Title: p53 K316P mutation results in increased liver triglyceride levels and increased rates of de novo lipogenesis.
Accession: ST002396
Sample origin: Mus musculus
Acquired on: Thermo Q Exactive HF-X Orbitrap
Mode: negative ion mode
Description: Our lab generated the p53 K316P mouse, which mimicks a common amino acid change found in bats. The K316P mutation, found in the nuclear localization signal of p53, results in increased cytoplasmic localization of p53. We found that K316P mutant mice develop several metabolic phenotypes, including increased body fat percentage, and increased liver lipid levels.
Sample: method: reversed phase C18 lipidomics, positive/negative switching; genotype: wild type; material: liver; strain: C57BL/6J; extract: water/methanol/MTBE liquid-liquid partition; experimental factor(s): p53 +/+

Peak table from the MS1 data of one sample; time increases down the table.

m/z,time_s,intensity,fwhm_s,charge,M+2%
372.9907,451,1.2e5,14,-,-
862.5283,451,1.1e5,13,-,-
459.0271,451,1.1e5,11,-,-
302.0312,451,1.0e5,14,-,-
936.5107,453,1.9e5,9,-,-
204.9890,453,8.5e4,11,-,-
870.5293,454,5.2e5,9,1,-
418.9953,454,1.5e5,23,-,-
790.5678,455,7.4e5,10,1,-
216.9891,455,1.6e5,67,-,-
985.4146,455,1.6e5,10,-,-
435.0074,455,1.3e5,15,-,-
590.4469,457,3.3e5,14,-,-
1365.9759,457,1.8e5,20,-,-
304.9837,457,1.7e5,37,-,-
779.6300,457,1.6e5,9,-,-
350.9887,457,1.6e5,30,-,-
282.9814,457,1.6e5,11,-,-
456.9924,457,1.2e5,14,-,-
370.9945,457,1.0e5,31,-,-
875.4626,458,7.9e5,9,1,35
902.4808,458,6.8e5,10,1,-
832.5399,458,4.2e5,7,1,-
906.3925,458,3.5e5,9,1,-
299.0686,458,2.4e5,105,-,-
485.2799,458,1.6e5,25,-,-
342.9992,458,1.3e5,13,-,-
318.9996,458,1.3e5,16,-,-
376.9855,458,9.7e4,20,-,-
953.4780,460,7.8e5,9,1,-
916.4210,460,7.1e5,12,1,48
1636.0119,460,6.4e5,7,1,-
1021.4655,460,6.3e5,9,1,-
1658.9982,460,5.8e5,7,1,-
302.2193,460,3.5e5,13,-,-
536.3886,460,3.1e5,9,-,-
912.4257,460,2.7e5,9,-,-
871.4235,460,2.6e5,7,-,-
909.3984,460,2.6e5,6,-,-
469.0294,460,2.0e5,37,-,-
579.3908,460,1.9e5,10,-,-
298.9933,460,1.8e5,28,-,-
430.9950,460,1.6e5,12,-,-
492.9919,460,1.5e5,26,-,-
408.9917,460,1.5e5,20,-,-
437.0231,460,1.2e5,9,-,-
473.0045,461,1.9e5,56,-,-
308.9978,461,1.5e5,16,-,-
879.5046,463,6.4e5,9,1,-
432.9923,463,1.4e5,7,-,-
793.6439,464,3.3e5,17,-,-
776.6530,464,2.5e5,13,-,-
497.0966,466,1.6e5,18,-,-
451.0019,466,1.2e5,13,-,-
866.5570,467,5.2e5,12,1,-
782.4786,469,9.0e5,9,1,-
778.5049,469,7.4e5,10,1,-
246.9998,469,1.2e5,9,-,-
302.9877,469,1.0e5,19,-,-
842.5569,470,3.5e5,10,1,-
1091.7547,470,2.0e5,115,-,-
560.4363,472,6.5e5,10,1,-
851.4652,472,1.8e5,10,-,-
848.5387,472,1.4e5,9,-,-
332.9979,472,1.2e5,10,-,-
405.0163,472,1.1e5,7,-,-
861.4920,473,5.5e5,9,1,-
743.4890,473,5.1e5,10,1,-
935.5067,473,4.8e5,7,1,-
363.0065,473,1.5e5,15,-,-
284.9970,473,1.2e5,10,-,-
387.0267,473,1.2e5,9,-,-
430.9947,473,1.0e5,15,-,-
236.9957,473,1.0e5,9,-,-
836.5261,474,3.7e5,6,-,-
218.7353,474,3.1e5,16,-,-
857.5128,474,2.1e5,6,-,-
878.4819,474,1.4e5,7,-,-
204.9892,474,1.2e5,13,-,-
843.0658,474,1.1e5,16,-,-
312.9914,474,1.1e5,10,-,-
267.1442,474,1.0e5,15,-,-
896.5468,476,9.8e5,9,1,-
318.9822,476,1.1e5,25,-,-
322.9937,478,1.1e5,22,-,-
389.0052,478,1.0e5,13,-,-
292.9839,478,9.3e4,12,-,-
542.0897,479,2.1e5,48,-,-
341.1094,479,1.3e5,14,-,-
645.5109,480,7.2e5,9,1,-
818.5541,480,1.9e5,19,-,-
868.5693,480,1.7e5,12,-,-
278.9872,480,1.3e5,47,-,-
418.9946,480,1.2e5,12,-,-
862.5859,482,2.7e5,19,-,-
827.4647,482,2.5e5,9,-,-
868.4222,482,2.4e5,7,-,-
302.2221,482,1.7e5,13,-,-
787.5114,482,1.6e5,22,-,-
281.0026,482,1.5e5,29,-,-
492.9915,482,1.3e5,15,-,-
762.5088,483,1.2e6,10,1,-
837.4887,483,9.3e5,7,1,-
804.5203,483,3.2e5,10,-,-
905.4780,483,2.9e5,9,-,-
332.9975,483,1.7e5,12,-,-
405.0169,483,1.3e5,13,-,-
323.0130,483,1.2e5,25,-,-
863.5272,485,4.4e5,12,1,-
302.2057,485,2.7e5,13,-,-
368.9980,485,1.1e5,16,-,-
290.9872,485,9.3e4,21,-,-
758.4778,486,9.7e5,20,1,-
876.4820,486,6.1e5,14,1,-
776.5014,486,4.2e5,6,-,-
780.5189,486,2.6e5,16,-,-
258.0206,486,2.4e5,15,-,-
308.9976,486,1.4e5,17,-,-
257.0044,486,1.3e5,39,-,-
680.0370,486,1.2e5,12,-,-
343.0004,486,1.1e5,12,-,-
415.0015,486,1.1e5,18,-,-
394.9948,486,1.1e5,9,-,-
940.5342,488,5.6e5,14,1,-
889.5366,488,2.5e5,7,-,-
862.5200,488,2.4e5,10,-,-
887.5352,488,2.2e5,6,-,-
1008.5226,488,2.2e5,12,-,-
944.4676,488,1.8e5,12,1,-
264.9908,488,1.7e5,35,-,-
204.9891,488,1.5e5,23,-,-
558.4618,488,1.4e5,19,-,-
453.0176,488,1.3e5,18,-,-
310.1779,488,1.1e5,14,-,-
328.9844,488,8.6e4,15,-,-
808.4939,489,1.3e6,10,1,22
616.4628,489,1.0e6,13,1,-
446.3771,489,8.1e5,9,1,-
736.4899,489,2.3e5,9,-,-
937.5222,489,2.1e5,7,-,-
844.5702,489,1.9e5,10,-,-
242.9865,489,1.7e5,32,-,-
254.9867,489,1.6e5,71,-,-
1265.9843,489,1.5e5,14,-,-
361.0098,489,1.2e5,9,-,-
416.9979,489,1.1e5,13,-,-
284.0203,489,1.0e5,28,-,-
360.9914,489,9.3e4,7,-,-
575.4553,491,1.0e6,19,1,-
905.5215,491,6.1e5,7,1,-
901.5462,491,3.2e5,9,1,-
810.5342,491,1.6e5,14,-,-
1009.5251,492,2.1e5,10,-,-
435.0073,492,1.2e5,25,-,-
1216.8309,493,1.5e5,29,-,-
522.3934,495,3.4e5,9,-,-
286.9932,495,1.7e5,46,-,-
490.9952,495,1.5e5,26,-,-
1091.7548,495,1.5e5,12,-,-
842.5571,496,4.4e5,10,1,-
1665.9590,496,1.8e5,22,-,-
336.9909,496,1.5e5,12,-,-
862.5418,498,8.3e5,6,-,-
218.7284,498,3.3e5,20,-,-
955.4945,498,2.6e5,8,-,-
1365.9757,498,2.0e5,35,-,-
863.5311,499,6.0e5,29,-,-
904.4953,499,4.3e5,6,-,-
918.4383,499,4.1e5,8,-,-
930.4236,499,3.6e5,11,-,-
1565.9614,499,2.2e5,70,-,-
878.4841,499,2.1e5,16,-,-
869.4685,499,2.1e5,10,-,-
887.5068,501,1.3e6,10,1,-
860.5447,501,5.7e5,7,1,-
920.4695,501,5.4e5,13,1,-
525.0177,501,2.1e5,43,-,-
324.9918,501,1.7e5,10,-,-
569.0241,501,1.4e5,20,-,-
1656.0272,502,4.1e5,7,1,-
302.2195,502,3.5e5,11,-,-
743.4665,502,3.4e5,10,1,-
909.0365,502,3.0e5,27,-,-
842.4517,502,2.7e5,10,-,-
473.2828,502,2.3e5,14,-,-
929.4205,502,2.2e5,7,-,-
914.4498,502,2.0e5,6,-,-
542.0891,502,2.0e5,16,-,-
1652.0924,503,8.4e5,7,1,74
1588.0377,503,7.7e5,7,1,53
984.5211,503,5.4e5,10,1,-
865.5369,503,4.3e5,9,-,-
1624.0667,503,3.9e5,6,-,-
1635.0459,503,3.1e5,6,-,-
302.2054,503,2.4e5,7,-,-
242.1761,503,2.1e5,26,-,-
391.0009,503,1.9e5,14,-,-
314.9871,503,1.5e5,29,-,-
418.9948,503,1.5e5,13,-,-
428.9971,503,1.3e5,16,-,-
